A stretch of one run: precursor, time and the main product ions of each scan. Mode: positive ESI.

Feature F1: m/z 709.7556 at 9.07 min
strong (>30%): 709.758
medium (5-30%): 88.112 674.609
weak (<5%): 340.306 409.355 411.351 429.373 431.250 436.344 438.368 493.433 521.458 523.469 524.474 524.495 550.482 622.635 622.662 622.700 646.669 647.628 692.630

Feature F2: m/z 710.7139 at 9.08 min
strong (>30%): 439.380 493.426
medium (5-30%): 411.348 465.395 521.457
weak (<5%): 183.174 437.364 467.409 549.491

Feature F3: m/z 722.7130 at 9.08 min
strong (>30%): 722.714
medium (5-30%): 59.062 521.457
weak (<5%): 423.348 437.364 449.364 451.382 463.381 477.391 493.420 505.427 522.524 535.469 540.544 561.486 563.504 589.520 607.565 646.654 663.458 704.683 705.486

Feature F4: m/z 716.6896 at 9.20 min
strong (>30%): 716.695
medium (5-30%): 59.063
weak (<5%): 516.427 578.522 600.504 606.534 681.561 699.591

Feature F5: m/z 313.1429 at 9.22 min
strong (>30%): 91.055 149.022 205.086 313.146
medium (5-30%): 121.031 239.068 296.187
weak (<5%): 65.040 170.119 281.246 295.227 296.152 296.222

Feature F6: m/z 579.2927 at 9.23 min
strong (>30%): 301.141
medium (5-30%): 579.291

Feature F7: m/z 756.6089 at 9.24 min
strong (>30%): 756.608
medium (5-30%): 337.242 696.584
weak (<5%): 184.072 355.254 397.290 416.321 525.477 636.521

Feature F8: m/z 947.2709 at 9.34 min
strong (>30%): 59.063 873.708
medium (5-30%): 665.511 769.596 783.552 804.560 831.627 862.586 862.616 885.573 887.567 887.639 887.664 893.875

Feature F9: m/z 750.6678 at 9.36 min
strong (>30%): 750.665
medium (5-30%): 88.113 453.396 477.394 479.411 491.411 533.459 561.490 575.503
weak (<5%): 451.375 463.379 465.397 467.411 493.424 505.427 507.441 519.445 535.476 547.471 549.485 589.517 733.635

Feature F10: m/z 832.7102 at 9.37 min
strong (>30%): 521.456 832.709
medium (5-30%): 523.471 549.487 575.507 815.679
weak (<5%): 88.114 184.073 519.440 547.483 559.441 561.450 573.491 577.517 587.473 601.519 603.531 649.517 773.516 797.673

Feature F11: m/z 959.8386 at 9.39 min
strong (>30%): 959.833
medium (5-30%): 647.503 648.505 650.526 664.456 942.729
weak (<5%): 88.115 606.573 613.478 614.491 624.502 637.469 649.533 662.505 663.455 664.481 664.580 680.640 681.470 717.588 899.596 899.781

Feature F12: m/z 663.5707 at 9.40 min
strong (>30%): 295.226 369.353 495.267 551.331 607.392 663.565
medium (5-30%): 277.215 439.204
weak (<5%): 147.116 161.132 189.163 243.211 287.276 383.144

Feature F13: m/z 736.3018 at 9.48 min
strong (>30%): 439.383 463.370 519.444 551.500 701.566 701.595 701.626 719.572
medium (5-30%): 178.997 184.076 397.393 431.290 465.396 465.420 519.459 551.525 575.507 577.514 683.563 687.656 701.657 701.680

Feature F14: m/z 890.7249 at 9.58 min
strong (>30%): 890.731
medium (5-30%): 545.457 569.458 571.467 591.499 603.534 617.514 873.704
weak (<5%): 285.240 311.255 337.274 575.503 577.517 593.460 595.474 597.490 619.475 621.489 623.503 645.491 647.505 855.697

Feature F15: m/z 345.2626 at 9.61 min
strong (>30%): 277.213 309.230 328.082
medium (5-30%): 88.116 121.107 153.064 155.036 181.014 222.909 227.004 241.186 262.973 262.988 285.155 285.165 285.176 327.251 328.004 328.207
weak (<5%): 104.991 295.250 328.017

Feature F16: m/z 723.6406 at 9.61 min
strong (>30%): 723.631
medium (5-30%): 663.455
weak (<5%): 59.063 439.199 495.248 495.275 551.328 607.389 608.556 663.411 664.466 706.474 706.499

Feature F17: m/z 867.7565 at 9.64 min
strong (>30%): 545.456 546.463 547.472 548.475 570.461 572.477 574.491 596.477 850.700
medium (5-30%): 285.233 569.455 571.469 573.490 594.518 595.472 598.494 599.503 600.506 621.489 622.493 624.511 832.689

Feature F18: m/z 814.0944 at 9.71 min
strong (>30%): 184.073
medium (5-30%): 88.113 185.082 468.407 526.484 552.519 554.521 591.518 745.631 797.680
weak (<5%): 90.085 125.001 547.466 746.647 755.571

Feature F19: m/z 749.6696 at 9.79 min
strong (>30%): 749.673
medium (5-30%): 467.401 493.433 495.444 521.453 549.493 577.530
weak (<5%): 71.090 492.503 493.395 493.415 503.449 523.469 523.494 577.497 732.738

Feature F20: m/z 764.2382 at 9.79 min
strong (>30%): 102.129 519.445 579.526 579.550
medium (5-30%): 184.074 327.287 467.410 491.404 493.426 495.277 521.448 547.466 551.530 617.170 623.512 663.449 729.695
weak (<5%): 340.288 547.488

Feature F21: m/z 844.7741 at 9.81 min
strong (>30%): 521.454 522.461 523.465 571.466 573.483 827.704
medium (5-30%): 544.445 545.450 547.472 548.482 549.485 550.490 551.496 570.458 572.474 575.501 576.507 577.508 598.491 599.497 626.518 627.526

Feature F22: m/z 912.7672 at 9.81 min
strong (>30%): 601.521 912.774
medium (5-30%): 577.518 599.504 603.536 625.518 895.745
weak (<5%): 88.113 339.289 523.467 575.505 591.497 597.487 613.483 615.505 627.538 877.733

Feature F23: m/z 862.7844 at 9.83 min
strong (>30%): 88.113 862.775
medium (5-30%): 549.488 551.503 575.505 577.519 603.532 845.727
weak (<5%): 313.273 547.471 589.483 591.496 860.032

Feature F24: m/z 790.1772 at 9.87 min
strong (>30%): 184.074 551.488 573.482 772.559
medium (5-30%): 88.116 185.075

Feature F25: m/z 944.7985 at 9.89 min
strong (>30%): 599.504 623.503 927.745
medium (5-30%): 203.179 269.227 287.237 337.274 597.488 621.492 625.520 645.489 647.505 649.520 941.746
weak (<5%): 201.163 285.222 311.239 339.290 361.275 671.497 673.520 909.736

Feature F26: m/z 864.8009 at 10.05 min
strong (>30%): 864.794
medium (5-30%): 88.113 551.503 577.521
weak (<5%): 549.485 575.500 579.535 591.503 605.553 847.743 862.023

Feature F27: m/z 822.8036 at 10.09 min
strong (>30%): 521.454 522.460 523.466 524.475 525.478 548.476 549.480 550.492 551.495 576.507 577.511 605.544
medium (5-30%): 520.445 547.471 575.505 578.522 579.526 603.535 604.540 805.721 820.117
weak (<5%): 264.239

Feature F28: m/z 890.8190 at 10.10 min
strong (>30%): 577.519 890.810
medium (5-30%): 88.113 575.504 603.533
weak (<5%): 579.537 591.498 605.552 612.611 617.507 873.759 887.978

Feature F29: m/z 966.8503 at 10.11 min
strong (>30%): 966.844
medium (5-30%): 88.113 577.519
weak (<5%): 430.374 575.503 603.530 655.572 693.544 949.785 963.751

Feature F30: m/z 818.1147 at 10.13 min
strong (>30%): 184.072 264.283 265.266 518.510 518.533 520.543 535.517 547.466 577.515 601.534 800.769

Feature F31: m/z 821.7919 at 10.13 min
strong (>30%): 522.461 523.474 524.476 547.473 548.476 550.492 575.505 576.508 604.539
medium (5-30%): 519.440 520.446 521.458 549.489 551.501 552.508 577.520 578.524 603.537 804.717
weak (<5%): 263.238 313.274 819.125

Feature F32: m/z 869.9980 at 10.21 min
strong (>30%): 88.112 264.264 265.269 313.270 524.471 548.464 549.495 553.518 575.498 577.545 588.588 589.617 597.500 598.510 599.496 603.547 782.533 783.590 851.717 852.706 853.757 855.717

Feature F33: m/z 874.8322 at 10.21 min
strong (>30%): 574.492 575.498 576.507 577.512 578.523 579.526 600.508 601.511 857.753
medium (5-30%): 261.222 262.225 263.234 313.274 550.493 551.497 573.488 599.505 602.523 603.527 839.742 871.988
weak (<5%): 339.288

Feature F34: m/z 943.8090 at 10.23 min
strong (>30%): 88.113
medium (5-30%): 89.115 632.572
weak (<5%): 89.071 631.569 877.727 926.818 940.831

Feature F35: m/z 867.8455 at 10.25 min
strong (>30%): 88.113
medium (5-30%): 89.115 551.504 552.509 577.527 578.520 579.539 580.539 587.597 865.064
weak (<5%): 236.237 264.268 864.972

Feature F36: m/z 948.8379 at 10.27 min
strong (>30%): 603.535 627.536 649.519 931.778
medium (5-30%): 311.238 339.290 599.500 601.520 625.520 647.503 651.536 675.534
weak (<5%): 203.179 265.252 269.226 287.235 293.227 313.265 623.503 629.547 913.767 945.773

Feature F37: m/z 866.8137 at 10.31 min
strong (>30%): 866.805
medium (5-30%): 88.113 551.505
weak (<5%): 59.064 523.463 524.459 524.477 549.485 550.484 552.523 575.498 577.506 579.545 584.579 586.614 593.521 605.549 612.628 614.620 624.503 626.518 806.728

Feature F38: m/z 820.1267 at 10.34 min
strong (>30%): 184.075 521.449 521.472 547.451 549.498 577.522 603.534
medium (5-30%): 563.491

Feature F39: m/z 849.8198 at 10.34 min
strong (>30%): 549.487 550.490 551.502 552.505 575.502 576.506 577.518 578.521 604.539
medium (5-30%): 548.477 603.536 832.749 847.062
weak (<5%): 239.238 263.237 264.240 265.253 313.274 314.278 547.474 814.735

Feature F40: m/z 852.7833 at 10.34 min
strong (>30%): 852.787
medium (5-30%): 551.495 552.501 553.507 554.513 576.507 577.510 578.516 579.520 580.529
weak (<5%): 549.488 550.494 555.519 575.509 581.531 604.539 605.544 606.547 607.554 835.764 849.779

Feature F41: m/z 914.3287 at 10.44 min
strong (>30%): 914.331
medium (5-30%): 592.533 609.865 610.874 611.879 612.886 895.866 896.872
weak (<5%): 264.268 265.270 591.536 593.542 608.861 613.893 614.513 615.523 615.629 617.545 626.523 627.525 632.629 897.776

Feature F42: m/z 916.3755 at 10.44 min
strong (>30%): 611.878 612.886 613.890
medium (5-30%): 610.867
weak (<5%): 614.893

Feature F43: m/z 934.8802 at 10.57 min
strong (>30%): 934.870
medium (5-30%): 102.129
weak (<5%): 74.098 88.113 577.520 650.655 678.676 916.918 917.781 917.865 931.804

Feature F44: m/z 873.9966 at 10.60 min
strong (>30%): 574.489 575.504 576.507 599.501 600.504 602.526 856.751
medium (5-30%): 263.230 369.350 552.509 573.481 577.514 578.520 591.527 601.514 603.516 603.554 786.587 838.740 856.700 856.854 857.765

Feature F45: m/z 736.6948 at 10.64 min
strong (>30%): 88.113 736.696
medium (5-30%): 701.580
weak (<5%): 88.076 431.258 431.284 719.697

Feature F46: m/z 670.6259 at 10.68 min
strong (>30%): 370.355 371.359 372.361
medium (5-30%): 369.353 373.364
weak (<5%): 136.118 147.115 149.131 150.138 233.228 244.216 246.228 258.225 259.236 289.286

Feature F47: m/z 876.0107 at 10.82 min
strong (>30%): 575.507 576.507 577.521 578.521 601.522 602.523
medium (5-30%): 574.496 603.533 604.538 858.764
weak (<5%): 579.546 590.557

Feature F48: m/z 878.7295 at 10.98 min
strong (>30%): 577.519 579.533 605.549
medium (5-30%): 578.524 604.541
weak (<5%): 551.502 603.535 861.793

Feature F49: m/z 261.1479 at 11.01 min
strong (>30%): 98.973 99.981 201.062 201.185 208.171
medium (5-30%): 140.005 159.003

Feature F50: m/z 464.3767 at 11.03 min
strong (>30%): 74.098 464.377
medium (5-30%): 447.109 447.350
weak (<5%): 73.048 88.107 149.020 341.004 431.073 431.098

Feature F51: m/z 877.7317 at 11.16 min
strong (>30%): 577.520 578.523 604.536 877.722
medium (5-30%): 576.510 603.534
weak (<5%): 575.502 579.530 580.535 860.770 860.790

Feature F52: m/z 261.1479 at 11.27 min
strong (>30%): 98.976 159.027
medium (5-30%): 54.990 124.019 160.038 242.973

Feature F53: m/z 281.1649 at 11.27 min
strong (>30%): 149.023 150.027 151.028
medium (5-30%): 206.090 207.094 281.166
weak (<5%): 121.029 122.032 123.034

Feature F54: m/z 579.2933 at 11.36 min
strong (>30%): 301.141
medium (5-30%): 579.295

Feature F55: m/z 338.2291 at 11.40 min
strong (>30%): 59.063 338.226
medium (5-30%): 60.065 60.084 88.113 149.026 279.153 280.098
weak (<5%): 55.055 100.078 121.098 149.018 151.958 165.097 247.240 256.263 277.958 280.086 303.298 321.316

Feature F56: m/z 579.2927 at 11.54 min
strong (>30%): 301.141
medium (5-30%): 579.292

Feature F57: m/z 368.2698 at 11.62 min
strong (>30%): 88.112 89.116 368.269
medium (5-30%): 90.120 323.315
weak (<5%): 102.093 199.965 281.096 333.276

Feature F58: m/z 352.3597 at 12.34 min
strong (>30%): 74.097 352.357

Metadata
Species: Homo sapiens
Neuropathy: absent
Material: plasma
Clinical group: diabetic
Method: reversed-phase LC-MS positive mode QTOF
Title: Metabolomics Workbench ST000743 - GNPS - Metabolomics of bariatric weight loss
